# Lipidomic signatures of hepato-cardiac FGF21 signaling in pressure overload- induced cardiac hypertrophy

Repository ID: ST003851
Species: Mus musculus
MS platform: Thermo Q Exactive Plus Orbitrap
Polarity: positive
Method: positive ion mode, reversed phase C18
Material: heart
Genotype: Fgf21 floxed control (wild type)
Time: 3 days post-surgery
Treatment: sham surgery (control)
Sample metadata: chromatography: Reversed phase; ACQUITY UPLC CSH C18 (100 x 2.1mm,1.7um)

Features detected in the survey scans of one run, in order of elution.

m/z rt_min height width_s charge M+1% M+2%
736.4841 1.12 9.0e5 7 - - -
530.4049 1.12 7.3e5 7 - - -
468.3889 1.12 5.3e5 7 - - -
350.3049 1.12 2.4e5 10 - - -
618.4210 1.12 2.3e5 7 - - -
430.3517 1.12 1.3e5 7 - - -
287.2364 1.12 1.2e5 10 - - -
468.3682 1.12 1.0e5 7 - - -
496.4203 1.12 9.6e4 33 - - -
737.5669 1.12 9.1e4 7 - - -
318.2997 1.12 7.9e4 9 - - -
692.4581 1.16 1.3e6 7 - - -
486.3787 1.16 1.2e6 7 - - -
326.3778 1.16 7.9e5 5 - - -
305.2470 1.16 7.7e5 7 1 21 -
574.3947 1.16 5.0e5 6 - - -
392.3520 1.16 4.0e5 7 - - -
528.4257 1.16 2.6e5 7 - - -
500.3940 1.16 2.5e5 5 - - -
406.3675 1.16 1.7e5 7 - - -
508.3395 1.16 1.6e5 7 - - -
384.3941 1.16 1.3e5 16 - - -
450.3574 1.19 8.9e5 8 - - -
300.2893 1.19 6.9e5 6 - - -
412.3417 1.19 6.7e5 8 1 27 -
282.2787 1.19 4.1e5 6 - - -
397.2946 1.19 3.6e5 8 - - -
484.3990 1.19 3.2e5 6 - - -
456.3681 1.19 3.2e5 6 - - -
488.2749 1.19 2.4e5 6 - - -
375.3210 1.19 1.7e5 6 - - -
632.4364 1.19 1.5e5 6 - - -
370.2946 1.20 1.5e6 6 1 22 -
567.3638 1.20 1.0e6 6 2 64 -
530.3683 1.20 6.1e5 4 - - -
562.4017 1.20 4.9e5 4 - - -
1133.7207 1.20 3.1e5 6 - - -
576.4174 1.20 2.5e5 5 - - -
195.1227 1.20 1.8e5 37 - - -
560.4151 1.20 1.7e5 9 - - -
227.1274 1.20 1.5e5 4 - - -
353.2681 1.20 9.2e4 5 - - -
674.4025 1.20 7.4e4 5 - - -
486.3432 1.22 4.1e5 7 - - -
644.4941 1.22 2.6e5 5 - - -
475.2966 1.22 1.4e5 5 - - -
790.5883 1.22 1.2e5 9 - - -
572.3702 1.22 1.0e5 13 - - -
543.3419 1.25 1.6e6 8 - - -
572.3935 1.25 1.4e6 6 - - -
554.3919 1.25 1.3e6 5 - - -
580.3599 1.25 1.2e6 8 1 29 -
529.3260 1.25 8.9e5 6 1 37 -
284.3304 1.25 5.7e5 6 - - -
580.2910 1.25 4.3e5 8 - - -
668.4123 1.25 3.5e5 6 - - -
600.4670 1.25 3.2e5 6 - - -
478.3290 1.25 2.4e5 9 - - -
516.3316 1.25 2.1e5 8 - - -
599.2614 1.25 1.9e5 9 - - -
740.4704 1.25 1.7e5 6 - - -
746.5615 1.25 1.6e5 6 - - -
516.3886 1.25 1.5e5 9 - - -
172.1524 1.25 1.0e5 277 - - -
514.3738 1.25 9.7e4 14 - - -
516.3521 1.26 1.1e6 7 1 28 -
534.2943 1.26 8.8e5 6 - - -
556.4410 1.26 4.4e5 6 - - -
564.3134 1.26 4.0e5 8 1 40 -
184.0730 1.26 4.0e5 8 - - -
696.4437 1.26 3.6e5 6 - - -
302.3046 1.26 2.9e5 7 - - -
442.3154 1.26 2.2e5 9 1 28 -
594.3757 1.26 2.0e5 8 - - -
702.5349 1.26 1.7e5 6 - - -
606.3759 1.26 1.6e5 9 - - -
311.2936 1.26 1.1e5 6 - - -
472.3624 1.26 1.1e5 11 - - -
293.3068 1.26 8.6e4 6 - - -
356.3517 1.26 8.3e4 12 - - -
512.4150 1.30 4.3e5 6 - - -
370.3671 1.30 2.3e5 8 - - -
658.5093 1.30 2.3e5 6 - - -
544.3833 1.30 2.2e5 9 1 41 -
708.4438 1.30 2.0e5 5 - - -
620.3913 1.30 1.2e5 6 - - -
444.3675 1.33 1.3e6 8 1 24 -
402.3563 1.33 8.6e5 8 - - -
544.3368 1.33 6.1e5 7 1 29 -
652.4178 1.33 5.6e5 6 - - -
468.3888 1.33 4.5e5 7 1 22 -
548.3710 1.33 3.6e5 11 1 28 -
616.0491 1.33 3.2e5 6 3 128 -
500.3570 1.33 3.1e5 5 1 21 -
614.4831 1.33 3.0e5 7 1 31 -
923.5702 1.33 1.9e5 6 2 138 -
575.3701 1.33 1.5e5 10 2 102 -
476.2742 1.33 1.5e5 5 - - -
654.4140 1.33 1.3e5 5 - - -
767.4928 1.33 1.3e5 10 - - -
705.7704 1.33 1.2e5 5 3 129 -
632.3914 1.33 1.1e5 6 - - -
355.2882 1.33 1.1e5 19 - - -
618.4209 1.33 1.0e5 6 - - -
767.8275 1.33 8.7e4 6 - - -
1150.2344 1.33 6.9e4 5 - - -
372.3465 1.35 1.8e6 5 1 23 -
472.3262 1.35 7.1e5 7 1 19 -
398.2900 1.35 2.3e5 5 - - -
767.1588 1.35 2.0e5 10 - - -
575.6207 1.35 2.0e5 10 2 38 -
622.3710 1.35 1.3e5 7 - - -
542.4042 1.35 1.2e5 5 - - -
446.3833 1.35 1.0e5 6 - - -
342.3360 1.36 1.7e6 6 1 23 -
608.3922 1.36 9.0e5 6 1 31 24
424.3636 1.36 3.2e5 9 1 23 -
270.3150 1.36 2.7e5 6 - - -
571.4608 1.36 1.1e5 5 - - -
540.3658 1.38 4.1e5 5 - - -
336.3254 1.38 3.3e5 6 1 23 -
399.3944 1.38 1.8e5 6 - - -
646.4076 1.38 1.5e5 6 - - -
564.3295 1.38 1.0e5 7 - - -
273.2281 1.38 9.1e4 62 - - -
413.4100 1.38 7.9e4 4 - - -
480.3084 1.40 6.4e5 6 1 25 -
352.3208 1.40 5.8e5 5 1 25 -
470.3838 1.40 3.0e5 6 1 25 -
439.4252 1.40 2.7e5 8 1 29 -
542.4415 1.40 2.4e5 4 - - -
410.3740 1.40 1.6e5 5 - - -
397.3786 1.40 1.3e5 5 - - -
658.4076 1.40 1.1e5 6 - - -
622.4076 1.40 1.1e5 9 - - -
453.4410 1.40 1.1e5 6 - - -
428.2993 1.40 9.1e4 5 - - -
256.2994 1.40 8.6e4 16 - - -
637.3055 1.42 1.5e6 5 1 34 -
738.4259 1.42 1.3e6 4 1 42 -
696.3788 1.42 1.2e6 4 1 38 -
564.3663 1.42 8.3e5 5 1 31 29
480.3446 1.42 7.7e5 6 1 26 -
554.4263 1.42 4.1e5 4 - - -
681.3428 1.42 3.6e5 4 - - -
710.3945 1.42 2.6e5 4 - - -
695.3584 1.42 2.5e5 4 - - -
452.3732 1.45 6.2e5 6 1 26 -
806.5697 1.45 3.2e5 6 - - -
184.9855 1.45 2.7e5 5 - - -
834.6008 1.45 2.1e5 6 - - -
510.3998 1.46 6.9e5 5 - - -
482.3607 1.48 9.3e5 6 1 24 -
520.3401 1.48 7.2e5 6 1 28 27
746.5053 1.48 1.3e5 5 - - -
412.3786 1.50 8.1e5 4 1 27 -
466.3740 1.50 7.9e5 4 1 26 -
494.4054 1.50 3.7e5 4 - - -
570.4580 1.50 3.2e5 6 - - -
420.3320 1.50 1.2e5 4 - - -
532.3378 1.50 9.8e4 7 - - -
506.3608 1.50 7.6e4 4 - - -
448.3633 1.50 7.2e4 4 - - -
438.2980 1.51 1.0e6 5 1 24 -
414.3578 1.51 9.2e5 7 1 26 -
486.3945 1.51 1.4e5 4 - - -
356.3523 1.52 3.0e5 4 1 22 -
286.3102 1.52 2.3e5 11 1 18 -
422.3478 1.54 6.6e5 4 1 23 -
450.3792 1.54 5.0e5 4 1 26 -
708.9541 1.54 4.1e5 5 2 79 -
526.4320 1.54 3.3e5 5 1 28 -
702.4797 1.54 1.7e5 5 1 36 -
405.3212 1.54 1.6e5 3 - - -
427.3033 1.54 1.4e5 3 - - -
464.3950 1.54 1.2e5 3 - - -
492.4264 1.54 1.1e5 3 - - -
255.2318 1.54 8.8e4 9 - - -
472.9717 1.54 7.1e4 4 - - -
476.3144 1.55 3.6e5 5 1 27 31
394.3527 1.55 1.1e5 18 - - -
508.3768 1.55 1.1e5 5 - - -
504.3453 1.55 7.3e4 4 - - -
482.4056 1.57 3.1e5 5 1 29 -
468.3091 1.57 9.0e4 4 - - -
464.3140 1.58 4.7e5 4 1 24 -
406.3528 1.58 9.5e4 4 - - -
378.3215 1.58 9.0e4 4 - - -
440.3736 1.60 1.9e5 9 1 24 -
650.4398 1.60 8.1e4 9 - - -
658.4534 1.61 1.9e5 5 1 42 -
354.3366 1.61 9.6e4 7 - - -
372.3835 1.64 4.9e5 5 1 24 -
760.5787 1.64 1.2e5 5 1 38 -
421.4154 1.64 7.3e4 4 - - -
710.4435 1.65 2.0e5 6 3 139 -
432.2877 1.65 1.7e5 4 1 23 33
533.3347 1.65 1.2e5 6 - - -
1065.1615 1.65 6.9e4 4 2 116 -
533.0841 1.66 8.8e4 5 2 99 -
